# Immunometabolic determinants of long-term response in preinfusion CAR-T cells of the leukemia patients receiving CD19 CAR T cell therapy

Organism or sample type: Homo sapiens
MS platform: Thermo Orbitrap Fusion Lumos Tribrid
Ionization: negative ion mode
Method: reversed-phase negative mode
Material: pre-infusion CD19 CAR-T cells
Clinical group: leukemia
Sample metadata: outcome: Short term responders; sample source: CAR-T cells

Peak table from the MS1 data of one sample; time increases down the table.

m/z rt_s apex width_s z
178.2911 2 4.8e4 2 -
160.9182 2 2.9e5 3 -
202.4755 2 2.3e5 4 3
201.6868 2 2.1e5 3 -
231.8950 2 1.7e5 4 -
334.8438 2 1.6e5 4 -
808.3128 2 1.5e5 2 -
259.8624 2 1.5e5 4 -
322.8983 2 1.4e5 3 -
202.1055 2 1.4e5 2 -
376.8177 2 1.4e5 3 -
332.8279 2 1.3e5 3 -
202.1024 2 1.3e5 2 -
331.8200 2 1.3e5 1 -
466.8147 2 1.2e5 4 -
615.7122 2 8.2e4 3 -
201.0728 2 7.6e4 2 -
201.3521 2 7.2e4 4 -
187.9056 2 7.1e4 4 -
106.9438 2 6.9e4 12 -
105.9360 2 6.6e4 7 -
660.7105 2 6.0e4 4 -
350.8584 2 4.9e4 4 -
186.9176 2 4.8e4 4 -
393.9845 3 4.5e4 3 -
202.4734 4 1.4e5 4 -
141.0307 4 7.2e4 40 -
137.0246 4 6.0e4 51 -
154.0149 4 4.6e4 28 -
127.0151 5 1.7e5 12 -
135.0450 5 7.4e4 18 -
208.9839 5 6.2e4 4 -
115.0150 5 4.6e4 46 -
121.0296 5 1.2e5 46 -
113.0245 5 7.2e4 45 -
138.0198 5 7.1e4 51 -
166.0511 5 4.7e4 29 -
311.9751 5 4.5e4 15 -
152.0355 7 5.1e4 33 -
126.9052 10 2.6e5 8 -
